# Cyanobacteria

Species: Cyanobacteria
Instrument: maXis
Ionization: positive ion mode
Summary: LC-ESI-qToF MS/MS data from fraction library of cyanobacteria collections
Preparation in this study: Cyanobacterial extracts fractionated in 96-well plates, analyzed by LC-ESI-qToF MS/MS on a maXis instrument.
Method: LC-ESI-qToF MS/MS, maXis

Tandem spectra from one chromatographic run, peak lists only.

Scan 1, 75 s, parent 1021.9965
943.9916/1.00|945.0034/0.22|101.0085/0.14|641.8468/0.13|865.7976/0.13|907.1426/0.11|288.2442/0.10|884.2699/0.09|862.6827/0.09|795.7390/0.09|1005.9805/0.08|803.7143/0.08|946.0305/0.08|951.7742/0.05

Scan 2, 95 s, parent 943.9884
943.9884/1.00|807.7703/0.07|672.7303/0.07|826.6765/0.07|709.7059/0.07|223.1386/0.07|704.6779/0.07|389.7873/0.07|608.0169/0.07|873.0485/0.06|461.2595/0.06|718.8336/0.06|762.1783/0.06|458.9584/0.06|849.5854/0.06|676.7887/0.06|762.3652/0.06

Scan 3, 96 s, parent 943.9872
943.9993/1.00|872.0140/0.09|827.0888/0.09|655.2273/0.08|787.5685/0.08|122.0611/0.07|127.9510/0.07|763.7728/0.07|823.9151/0.07|132.9862/0.07|771.1666/0.07|672.2298/0.07|911.6979/0.07|407.4452/0.07|644.8402/0.06|799.6849/0.06|700.2365/0.06|782.6276/0.06|450.8634/0.06|454.0894/0.06|940.9426/0.06

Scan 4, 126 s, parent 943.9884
943.9898/1.00|690.6207/0.11|369.3427/0.10|730.2763/0.08|453.3472/0.08|864.6062/0.08|621.7809/0.07|863.6818/0.07|301.1754/0.07|451.3112/0.07|589.8586/0.07|825.1660/0.07|768.9844/0.06|613.8115/0.06|846.9880/0.06|847.6426/0.06

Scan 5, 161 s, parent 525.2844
525.2887/1.00|464.0854/0.12|381.1288/0.12|498.4819/0.11|216.0020/0.11|481.4946/0.10|508.1308/0.10|211.1505/0.09|292.9365/0.09|478.0463/0.09|499.5001/0.09|375.6699/0.09|484.2718/0.09|151.0360/0.09|305.1402/0.08|331.1018/0.08|336.8412/0.08|311.1809/0.08|465.9825/0.08|449.5378/0.08|339.9826/0.08|373.0859/0.08

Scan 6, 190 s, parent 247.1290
247.1299/1.00|204.1070/0.20|203.1039/0.14|245.1426/0.10|229.1263/0.10|151.0850/0.09|205.1096/0.09|162.9729/0.08|174.1330/0.08|210.0704/0.08|147.1092/0.07|222.1159/0.07|237.0551/0.07|231.1395/0.07|217.1298/0.07|136.9704/0.06|119.1261/0.06|191.0776/0.06|220.1020/0.06|224.1390/0.06|119.0913/0.06|155.0791/0.06

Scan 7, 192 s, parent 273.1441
271.1861/1.00|273.1456/0.41|143.0841/0.08|197.0580/0.08|176.0767/0.08|160.1336/0.07|247.7293/0.07|165.1311/0.07|108.0938/0.07|212.0858/0.07|271.1396/0.07|197.0272/0.06|110.9787/0.06|111.0814/0.06|159.0374/0.06|163.1153/0.06|208.0043/0.06|231.1354/0.06|149.1245/0.06|229.1246/0.06|235.1346/0.06|163.1346/0.06

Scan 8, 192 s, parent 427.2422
247.1306/1.00|248.1324/0.20|203.1064/0.10|246.1126/0.06|249.1390/0.06|157.0932/0.05|371.3275/0.04|158.1677/0.04|308.1691/0.04|336.1441/0.04|307.6696/0.04|425.2155/0.04

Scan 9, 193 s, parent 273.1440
271.1885/1.00|273.1449/0.95|203.1048/0.15|225.0876/0.11|200.1011/0.11|221.1088/0.09|244.0592/0.09|194.9944/0.09|107.0905/0.09|271.1241/0.09|265.1349/0.09|175.0746/0.09|256.1348/0.09|266.1405/0.09|136.1193/0.08|182.9994/0.08|119.0892/0.08|170.0154/0.08|245.1112/0.08|96.0523/0.08|249.0374/0.08|230.1320/0.08

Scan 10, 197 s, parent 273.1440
273.1469/1.00|231.1720/0.56|271.1862/0.40|203.1055/0.21|193.1233/0.14|271.1298/0.12|232.1846/0.11|105.0713/0.11|162.9694/0.10|257.1267/0.10|132.0791/0.10|173.1305/0.10|245.7940/0.09|181.0445/0.09|235.0964/0.09|175.1140/0.09|203.2099/0.09|262.1295/0.09|217.1201/0.09|115.0536/0.08|179.0709/0.08|204.0932/0.08

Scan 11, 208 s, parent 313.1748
313.1773/1.00|237.1594/0.14|295.0867/0.10|311.1607/0.10|195.0905/0.09|196.0368/0.09|252.1312/0.09|304.2476/0.09|172.9480/0.08|182.1013/0.08|202.0512/0.08|241.1699/0.08|273.9209/0.08|135.0787/0.08|273.1375/0.08|217.1445/0.08|107.0802/0.07|120.8768/0.07|294.9603/0.07|160.0858/0.07|145.0957/0.07|227.0987/0.07

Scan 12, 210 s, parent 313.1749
313.1765/1.00|203.0994/0.06|97.0301/0.04|197.0497/0.04|200.0871/0.04|257.1149/0.04|116.0550/0.04|145.0478/0.04|217.0625/0.04|159.1229/0.04|281.1357/0.04|267.1383/0.04|201.0482/0.04|286.1905/0.04|95.0872/0.03|171.8113/0.03|187.0767/0.03|88.0064/0.03|125.1348/0.03|179.9671/0.03|259.8981/0.03|275.0960/0.03

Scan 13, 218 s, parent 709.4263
709.4311/1.00|250.0434/0.07|221.0449/0.07|380.8726/0.07|632.5883/0.07|203.0964/0.06|515.0095/0.06|191.0253/0.06|553.1942/0.06|411.1380/0.06|656.3291/0.06|682.5753/0.06|180.1993/0.06|259.0772/0.06|501.5798/0.06|529.5597/0.06|668.1089/0.06|335.1122/0.06|375.1880/0.06|704.9009/0.06|707.4460/0.06|135.1179/0.05

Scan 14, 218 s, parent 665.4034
665.4071/1.00|357.2351/0.08|219.1345/0.07|663.7587/0.07|454.1367/0.07|197.1334/0.06|239.0542/0.06|355.1054/0.06|307.2195/0.06|484.8591/0.06|560.3513/0.06|569.0014/0.06|308.9592/0.06|403.2463/0.06|459.0913/0.06|544.3590/0.06|305.1369/0.06|347.1840/0.06|497.3897/0.05|620.8694/0.05|513.0827/0.05|532.7614/0.05

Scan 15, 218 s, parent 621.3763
621.3809/1.00|196.1343/0.09|507.7992/0.08|226.9456/0.08|470.3796/0.08|137.0636/0.08|321.1784/0.08|603.8633/0.08|391.2037/0.07|475.9774/0.07|239.0018/0.07|528.5023/0.07|283.1681/0.07|352.0404/0.07|480.0199/0.07|602.3921/0.07|183.1125/0.07|424.4402/0.07|374.2287/0.07|484.7408/0.06|191.0694/0.06|445.1475/0.06

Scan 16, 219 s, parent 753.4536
753.4601/1.00|732.7595/0.12|321.1998/0.11|672.8243/0.11|500.2434/0.11|701.5547/0.11|290.0449/0.11|561.7467/0.11|318.1750/0.10|500.3503/0.10|710.4230/0.10|189.0499/0.10|242.1320/0.10|437.1799/0.10|503.2125/0.10|115.0408/0.10|165.0569/0.10|546.1436/0.09|653.4616/0.09|294.0072/0.09|377.1447/0.09|313.1644/0.09

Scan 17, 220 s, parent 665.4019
665.4073/1.00|437.1962/0.07|185.1515/0.06|271.1609/0.05|365.1595/0.04|206.7690/0.04|528.4932/0.04|121.1023/0.04|385.2080/0.04|542.9623/0.04|584.1940/0.04|136.9751/0.04|363.1579/0.04|632.8386/0.04|171.1597/0.04|385.9740/0.04|604.8616/0.04|503.8155/0.04|630.0479/0.04|159.0776/0.03|424.1082/0.03|502.3557/0.03

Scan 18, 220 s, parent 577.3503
577.3567/1.00|499.1535/0.05|165.1362/0.04|215.1008/0.04|285.2013/0.04|517.2342/0.04|262.0006/0.04|381.1679/0.04|529.0012/0.04|201.0933/0.04|537.0220/0.04|222.1619/0.04|528.4873/0.04|162.0586/0.04|534.2601/0.04|193.9218/0.03|310.2398/0.03|517.2704/0.03|310.0411/0.03|447.1655/0.03|158.1101/0.03|521.2887/0.03

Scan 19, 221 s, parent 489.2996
489.3029/1.00|379.6810/0.07|448.1887/0.06|133.1104/0.06|413.1906/0.06|207.1383/0.05|229.0884/0.05|259.1412/0.05|370.9095/0.05|262.9260/0.05|292.0176/0.05|301.1967/0.05|350.8874/0.05|374.1517/0.05|374.2325/0.05|487.2444/0.05|175.0008/0.05|328.9109/0.05|411.2308/0.05|166.1249/0.05|329.1817/0.05|409.1895/0.05

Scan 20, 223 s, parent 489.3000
489.3037/1.00|311.2338/0.04|432.3991/0.04|332.1822/0.04|232.1381/0.04|95.0522/0.04|254.1387/0.04|275.1542/0.03|243.0682/0.03|308.1062/0.03|472.2592/0.03|178.9005/0.03|320.9752/0.03|310.2403/0.03|470.3192/0.03|296.2091/0.03|188.0142/0.03|204.1757/0.03|248.8520/0.03|318.2213/0.03|374.1402/0.03|383.8732/0.03

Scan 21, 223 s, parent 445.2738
445.2760/1.00|221.1130/0.10|442.1628/0.10|335.1232/0.09|362.9039/0.08|310.2339/0.08|351.8761/0.08|286.9586/0.07|231.1476/0.07|257.1427/0.07|401.1668/0.07|279.0703/0.07|398.2025/0.07|399.1523/0.07|417.1690/0.07|398.8621/0.07|199.1478/0.07|367.1728/0.07|371.2048/0.07|443.2454/0.07|122.0613/0.06|365.2188/0.06

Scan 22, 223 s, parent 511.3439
185.1541/1.00|186.1572/0.22|509.2763/0.17|133.0839/0.11|273.1539/0.11|465.1841/0.11|349.8853/0.11|498.4778/0.10|175.1140/0.10|229.0373/0.10|457.2638/0.10|233.0669/0.10|229.1307/0.09|273.1078/0.09|509.6982/0.09|373.8824/0.09|412.2284/0.09|507.2881/0.09|56.9317/0.09|373.1977/0.09|229.1746/0.09|184.8050/0.08

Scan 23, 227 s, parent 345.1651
345.1668/1.00|343.1859/0.13|225.0727/0.10|299.1555/0.10|190.0913/0.09|181.8811/0.09|183.0775/0.09|219.1258/0.09|231.2324/0.09|191.1272/0.08|330.0708/0.08|304.7651/0.08|171.1233/0.08|123.1191/0.08|256.1544/0.08|263.1327/0.08|294.0995/0.08|336.7539/0.08|265.8322/0.07|165.1223/0.07|295.0423/0.07|143.0841/0.07

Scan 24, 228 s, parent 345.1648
345.1646/1.00|284.1401/0.09|270.1000/0.09|291.7048/0.08|343.1565/0.08|190.0912/0.08|327.1987/0.08|199.9771/0.08|322.1243/0.07|140.1472/0.07|275.1574/0.07|284.1133/0.07|315.9672/0.07|128.0615/0.07|171.1128/0.07|307.7569/0.07|107.0451/0.07|236.0908/0.07|292.9400/0.07|327.2275/0.07|198.0930/0.07|205.9884/0.07

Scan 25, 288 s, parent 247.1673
247.1699/1.00|159.0875/0.16|205.1594/0.14|162.9756/0.12|177.1627/0.12|165.1182/0.08|187.1515/0.08|136.0889/0.08|96.0872/0.08|135.1204/0.08|160.0730/0.07|203.1445/0.07|180.9774/0.07|100.0706/0.07|159.1126/0.07|161.0945/0.07|206.1625/0.07|217.0856/0.07|147.1091/0.06|178.0867/0.06|205.0780/0.06|239.0939/0.06

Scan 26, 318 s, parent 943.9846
943.9912/1.00|715.2535/0.11|363.1883/0.09|458.1453/0.08|441.2426/0.08|714.2957/0.08|233.1125/0.08|636.6747/0.07|941.4020/0.07|191.0832/0.07|339.2530/0.07|423.1702/0.07|812.7346/0.07|774.8090/0.07|806.1265/0.07|456.2345/0.07|802.8016/0.07|409.9888/0.07|624.8582/0.07|732.4095/0.07|791.7309/0.07|725.1561/0.06

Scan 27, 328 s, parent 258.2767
258.2773/1.00|256.2660/0.17|159.1127/0.13|162.0662/0.11|243.1241/0.10|100.9227/0.10|179.9624/0.10|229.1457/0.10|209.0908/0.10|194.9265/0.09|200.9173/0.09|218.9372/0.09|201.1130/0.09|236.0847/0.09|254.9675/0.09|171.1154/0.08|196.0897/0.08|202.0795/0.08|229.0825/0.08|163.0787/0.08|187.1447/0.08|230.9267/0.08

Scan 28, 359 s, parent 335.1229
335.1256/1.00|333.1998/0.15|178.8658/0.10|292.9330/0.09|256.1382/0.08|259.2895/0.08|189.0936/0.08|258.2839/0.08|247.9359/0.07|292.1161/0.07|236.9017/0.07|105.0753/0.07|262.1938/0.07|274.0458/0.07|215.0583/0.07|275.1668/0.07|152.1166/0.07|224.9381/0.07|253.1876/0.07|183.9536/0.06|221.1010/0.06|244.7372/0.06

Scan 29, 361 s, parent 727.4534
727.4578/1.00|271.1245/0.11|724.5259/0.07|335.1307/0.07|614.7297/0.06|233.1548/0.06|384.1809/0.06|187.0682/0.06|309.2055/0.06|316.2216/0.06|423.2393/0.06|542.2755/0.06|641.6755/0.06|267.1801/0.06|478.9342/0.06|412.8545/0.05|529.2295/0.05|711.4731/0.05|257.1329/0.05|455.1972/0.05|389.1551/0.05|681.6805/0.05

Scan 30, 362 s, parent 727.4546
727.4552/1.00|291.1914/0.08|375.2223/0.08|439.1582/0.07|723.4750/0.07|189.1208/0.07|217.1078/0.07|441.3005/0.07|309.1992/0.07|194.9373/0.07|438.8759/0.07|610.2275/0.07|413.1982/0.06|451.2354/0.06|461.2340/0.06|357.2121/0.06|439.2458/0.06|247.0215/0.06|284.9489/0.06|232.1529/0.06|194.1156/0.06|275.1274/0.06

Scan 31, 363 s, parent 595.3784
309.2032/1.00|235.1302/0.51|595.3802/0.33|310.2060/0.14|236.1367/0.11|263.1662/0.07|313.1709/0.06|232.1044/0.06|209.1222/0.06|312.2392/0.05|254.1511/0.05|141.0745/0.05|291.1989/0.05|123.0571/0.05|457.8336/0.05|307.1862/0.05|327.1515/0.05|458.0551/0.04|506.1180/0.04|109.0663/0.04|173.0655/0.04|194.1294/0.04

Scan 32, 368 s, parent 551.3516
551.3544/1.00|333.2055/0.11|456.8165/0.10|222.0727/0.09|405.8680/0.09|131.0835/0.09|272.1381/0.08|526.9997/0.08|224.0643/0.08|415.1547/0.08|173.1258/0.08|288.9170/0.08|516.2559/0.08|302.8983/0.08|139.0770/0.07|243.1207/0.07|266.1726/0.07|472.2977/0.07|191.0829/0.07|472.1895/0.07|313.1711/0.07|331.1705/0.07

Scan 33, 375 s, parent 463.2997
463.3028/1.00|461.0250/0.07|134.1042/0.05|316.0308/0.05|95.0929/0.05|125.0968/0.04|398.3731/0.04|169.0958/0.04|215.0934/0.04|419.1818/0.04|442.2045/0.04|166.9982/0.04|267.7141/0.04|406.2453/0.04|274.8768/0.04|336.9802/0.04|233.0699/0.04|366.4079/0.04|213.0869/0.03|215.1605/0.03|251.1649/0.03|334.1619/0.03

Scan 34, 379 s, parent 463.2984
463.3022/1.00|461.0097/0.15|337.1715/0.13|200.1543/0.11|424.8746/0.11|52.9549/0.11|304.0078/0.11|279.1265/0.10|301.1554/0.10|230.9295/0.10|361.1804/0.10|239.0478/0.10|400.9983/0.10|142.0597/0.10|438.7539/0.10|461.2085/0.09|145.1051/0.09|325.1244/0.09|218.0720/0.09|365.1059/0.09|119.0890/0.09|163.1116/0.09

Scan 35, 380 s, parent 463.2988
463.3042/1.00|461.0098/0.26|294.1708/0.13|176.0818/0.12|397.2336/0.12|194.9401/0.11|239.1498/0.11|295.1308/0.11|161.0667/0.10|183.0746/0.10|123.0461/0.10|356.1860/0.10|452.8563/0.10|219.0754/0.10|337.1663/0.10|388.8882/0.10|417.1970/0.10|461.1529/0.10|217.1605/0.09|376.1598/0.09|388.8333/0.09|375.1221/0.09

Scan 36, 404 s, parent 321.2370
321.2418/1.00|249.1476/0.15|282.1040/0.15|319.2296/0.13|119.0881/0.12|185.1309/0.11|174.1356/0.10|263.1390/0.10|166.1044/0.10|182.0877/0.10|195.1321/0.10|306.9683/0.10|255.1677/0.10|301.8948/0.10|252.1279/0.09|105.0723/0.09|235.1406/0.09|268.1344/0.09|183.1259/0.09|319.0916/0.09|145.1004/0.08|245.1672/0.08

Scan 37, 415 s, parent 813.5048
813.5080/1.00|189.0897/0.18|229.1165/0.16|345.2174/0.15|230.1257/0.14|217.1200/0.14|285.1843/0.12|393.2690/0.11|110.9744/0.10|161.0506/0.10|191.1105/0.10|235.1283/0.10|265.1282/0.10|277.1379/0.10|395.2568/0.10|226.1247/0.10|444.2365/0.10|148.0860/0.10|371.2522/0.09|215.0991/0.09|492.1346/0.09|141.0888/0.09

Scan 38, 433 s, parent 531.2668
531.2706/1.00|331.1303/0.67|497.2603/0.49|499.2414/0.45|498.2671/0.32|481.2281/0.25|305.1507/0.16|332.1435/0.15|217.1189/0.15|247.0711/0.14|455.1951/0.14|415.0917/0.14|325.1713/0.14|496.2540/0.14|498.2155/0.14|500.2453/0.14|413.2070/0.13|313.1735/0.12|329.2069/0.12|495.2379/0.12|207.0695/0.12|483.2126/0.11

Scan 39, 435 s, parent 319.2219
319.2245/1.00|317.2070/0.14|275.2058/0.11|166.0684/0.08|223.0347/0.07|175.1507/0.06|117.9018/0.06|265.1800/0.06|182.0957/0.05|201.1608/0.05|316.2272/0.05|90.9905/0.05|179.1054/0.05|105.0386/0.05|123.0858/0.05|136.1191/0.05|288.9847/0.05|91.0570/0.05|107.0800/0.05|109.0975/0.05|197.1360/0.05|225.1620/0.05

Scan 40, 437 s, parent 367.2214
367.2238/1.00|329.1740/0.20|216.1044/0.10|143.0887/0.09|251.1175/0.09|324.2780/0.09|348.7244/0.08|285.7088/0.08|285.0868/0.08|340.3203/0.08|365.1705/0.08|286.3116/0.08|301.2137/0.07|192.9860/0.07|303.2587/0.07|147.0560/0.07|163.0404/0.07|350.3281/0.07|141.0486/0.07|229.1907/0.07|349.1668/0.07|235.1222/0.07

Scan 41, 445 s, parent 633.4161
319.2225/1.00|263.1583/0.18|337.2250/0.18|320.2242/0.17|321.2296/0.13|235.1375/0.11|245.0955/0.10|338.2601/0.10|270.3158/0.10|376.2488/0.10|631.8273/0.09|259.0739/0.09|256.9256/0.09|430.9103/0.09|423.3255/0.09|439.1295/0.09|335.2324/0.08|289.1304/0.08|194.1352/0.08|336.8742/0.08|319.1342/0.08|580.5521/0.08

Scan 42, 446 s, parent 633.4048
319.2216/1.00|320.2290/0.31|321.2388/0.16|337.2305/0.16|253.1052/0.10|310.8158/0.10|332.1383/0.09|192.2043/0.09|255.1711/0.09|295.0488/0.09|529.2524/0.09|306.0412/0.08|336.2789/0.08|411.2103/0.08|361.1464/0.08|578.7463/0.08|367.2158/0.08|535.3275/0.08|263.1356/0.08|395.2250/0.08|598.3586/0.08|226.9694/0.07

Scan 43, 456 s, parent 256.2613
256.2634/1.00|213.9210/0.08|188.9877/0.07|154.1014/0.07|254.2367/0.07|203.1529/0.06|125.1011/0.06|156.1390/0.06|236.1547/0.06|139.1075/0.06|219.1872/0.06|238.2605/0.06|229.0701/0.06|142.0809/0.06|215.0318/0.05|179.9667/0.05|197.0269/0.05|199.0632/0.05|135.0830/0.05|173.1416/0.05|175.1401/0.05|237.1068/0.05

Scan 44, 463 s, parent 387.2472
387.2486/1.00|258.1608/0.83|299.1634/0.50|217.1198/0.50|300.1665/0.32|385.2197/0.15|369.2448/0.13|181.0858/0.12|299.1237/0.12|259.1253/0.11|192.1107/0.11|177.0923/0.11|347.1766/0.11|131.0837/0.10|218.1284/0.10|162.1042/0.10|349.1448/0.10|159.8517/0.10|288.9444/0.10|319.2242/0.10|332.8063/0.10|269.1540/0.09

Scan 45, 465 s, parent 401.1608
321.2413/1.00|322.2443/0.15|399.3064/0.09|356.8590/0.08|241.1327/0.08|250.0811/0.08|359.8090/0.08|225.0487/0.08|340.7906/0.08|211.0639/0.08|107.0884/0.07|172.1244/0.07|173.1311/0.07|197.0328/0.07|217.1444/0.07|360.8328/0.07|145.0956/0.07|258.9619/0.07|283.2652/0.07|247.1281/0.07|361.1618/0.07|299.3516/0.06

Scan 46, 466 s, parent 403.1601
321.2391/1.00|322.2441/0.27|401.1615/0.15|403.1635/0.11|152.0111/0.09|226.1847/0.08|320.9858/0.07|195.0959/0.07|231.2110/0.07|187.0684/0.07|169.0259/0.06|358.8582/0.06|372.6748/0.06|217.1562/0.06|235.0643/0.06|250.0968/0.06|266.8649/0.06|323.2469/0.05|340.8972/0.05|124.9967/0.05|200.9775/0.05|305.0673/0.05

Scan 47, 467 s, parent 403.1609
321.2405/1.00|322.2432/0.35|403.1613/0.15|401.1629/0.14|401.2602/0.08|195.1126/0.06|374.8450/0.06|375.2651/0.06|224.9382/0.05|218.2045/0.05|241.1976/0.05|111.0605/0.05|234.0889/0.05|252.1311/0.05|345.2397/0.05|350.2634/0.05|382.8716/0.05|165.1208/0.05|199.1477/0.05|292.9230/0.05|392.7050/0.05|175.1456/0.04

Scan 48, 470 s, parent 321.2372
321.2386/1.00|319.2245/0.11|277.2120/0.05|294.0958/0.03|282.8987/0.03|260.2187/0.02|188.9759/0.02|137.0938/0.02|222.9188/0.02|297.0384/0.02|304.2299/0.02|106.1040/0.02|245.1483/0.02|108.8710/0.02|122.1052/0.02|183.0665/0.02|229.8390/0.02|290.0210/0.02|175.1086/0.02|286.8841/0.02|165.0568/0.02|278.2207/0.02

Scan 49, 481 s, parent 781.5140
781.5186/1.00|381.2718/0.08|217.1180/0.07|245.1490/0.07|257.1455/0.06|779.4913/0.06|229.1170/0.06|705.7411/0.06|463.3227/0.05|675.4803/0.05|222.1529/0.05|161.9901/0.05|547.3814/0.05|655.7631/0.05|311.2161/0.04|365.2658/0.04|106.0344/0.04|273.1768/0.04|355.2103/0.04|375.2149/0.04|724.4323/0.04|230.1268/0.04

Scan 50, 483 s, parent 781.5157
781.5232/1.00|229.1173/0.15|313.2212/0.10|381.2776/0.07|177.0905/0.06|397.2770/0.06|325.2137/0.06|763.4946/0.06|245.1530/0.05|463.3205/0.05|175.0735/0.05|257.1885/0.05|217.1211/0.05|361.2069/0.05|273.1800/0.05|495.3390/0.05|441.2892/0.04|481.3324/0.04|314.2212/0.04|629.4905/0.04|649.4528/0.04|672.7619/0.04

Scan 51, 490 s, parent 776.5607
261.1502/1.00|243.1424/0.89|381.2373/0.78|226.9500/0.77|463.3102/0.73|229.1150/0.71|189.1509/0.68|287.1504/0.67|549.3923/0.67|491.1810/0.66|153.1640/0.64|257.1469/0.63|146.1065/0.62|273.0417/0.61|177.0894/0.59|659.9381/0.58|429.2878/0.57|481.2759/0.57|131.0858/0.56|259.1559/0.56|345.2039/0.56|227.1433/0.54

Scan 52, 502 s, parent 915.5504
789.9852/1.00|226.9575/0.53|667.0028/0.44|572.9102/0.44|235.1375/0.39|450.1751/0.38|327.1913/0.37|329.1346/0.37|746.1919/0.36|206.8862/0.35|915.5581/0.35|151.1044/0.33|247.0842/0.32|290.1091/0.31|335.0756/0.31|462.2307/0.31|565.9611/0.31|761.2562/0.31|175.0007/0.30|227.1044/0.30|259.1699/0.30|355.1839/0.30

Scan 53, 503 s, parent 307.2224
307.2222/1.00|305.1584/0.10|148.9882/0.06|305.1017/0.06|66.9827/0.06|133.0964/0.06|195.1736/0.06|255.9119/0.06|305.2269/0.06|261.1054/0.05|179.1431/0.05|185.0050/0.05|228.2334/0.05|245.2340/0.05|121.9688/0.05|223.1148/0.05

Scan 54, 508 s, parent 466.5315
466.5351/1.00|185.1350/0.08|253.1337/0.08|127.0072/0.08|207.0035/0.08|397.0749/0.08|385.6999/0.07|464.2890/0.07|96.0931/0.07|345.0102/0.07|223.0287/0.06|262.9245/0.06|464.4840/0.06|147.1573/0.06|240.2648/0.06|415.1587/0.06|289.1268/0.06|347.2763/0.06|369.0448/0.06|107.0285/0.06|332.9585/0.06|278.1199/0.06

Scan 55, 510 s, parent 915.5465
781.5114/1.00|840.9756/0.70|915.5513/0.65|790.8956/0.61|189.0935/0.60|288.0347/0.58|303.1373/0.56|555.3772/0.55|822.3394/0.55|852.2333/0.54|629.7625/0.53|165.1284/0.49|556.8650/0.48|249.1532/0.47|327.1944/0.46|431.2199/0.45|503.8059/0.45|843.8755/0.45|911.5359/0.45|474.1810/0.44|551.2573/0.44|258.0944/0.43

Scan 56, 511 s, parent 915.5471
915.5530/1.00|491.7900/0.76|889.6461/0.69|158.9619/0.64|431.2612/0.64|296.1300/0.62|295.1718/0.60|338.1793/0.60|451.2355/0.60|325.2105/0.58|521.2153/0.58|376.3759/0.57|295.9314/0.56|375.1645/0.56|601.3514/0.56|841.6453/0.56|398.9212/0.54|541.3859/0.54|861.7535/0.54|288.9441/0.53|396.2543/0.51|532.7930/0.51

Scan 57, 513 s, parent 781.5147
781.5224/1.00|779.5004/0.17|161.0602/0.09|632.4471/0.08|369.2373/0.06|465.3361/0.05|259.1315/0.05|565.3788/0.05|226.9467/0.04|283.0906/0.04|326.7484/0.04|413.2710/0.04|549.3815/0.04|229.1153/0.04|725.4764/0.04|218.1425/0.04|507.2739/0.04|561.4016/0.04|217.0738/0.04|225.0364/0.04|426.3854/0.04|389.1314/0.04

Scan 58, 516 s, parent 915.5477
288.9609/1.00|371.2579/0.96|714.8425/0.96|266.1432/0.87|344.2009/0.87|424.0010/0.84|766.6577/0.84|412.2480/0.80|559.3709/0.80|203.1046/0.78|272.1445/0.78|296.1333/0.78|565.9662/0.78|261.1404/0.76|163.1420/0.75|226.9575/0.75|461.2553/0.75|475.2823/0.75|669.1681/0.75|764.8567/0.75|206.9977/0.73|275.1703/0.73

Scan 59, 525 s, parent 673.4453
673.4489/1.00|670.6141/0.11|336.9292/0.11|198.0287/0.11|670.9466/0.10|367.1895/0.10|415.2484/0.10|332.9625/0.10|312.1650/0.09|534.8583/0.09|670.4363/0.09|207.0868/0.09|432.2791/0.09|301.0724/0.09|393.2219/0.09|435.8826/0.09|264.0633/0.09|353.1865/0.09|661.5148/0.09|254.0626/0.08|463.7943/0.08|577.1057/0.08

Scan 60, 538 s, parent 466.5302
466.5332/1.00|179.0894/0.05|174.0987/0.05|194.9401/0.05|246.9214/0.05|221.0210/0.04|352.9069/0.04|203.0366/0.04|214.9910/0.04|353.0901/0.04|452.4074/0.04|150.0298/0.04|432.1338/0.04|209.0905/0.04|463.7937/0.04|290.1768/0.04|133.0873/0.03|342.2284/0.03|134.0856/0.03|243.9500/0.03|243.9997/0.03
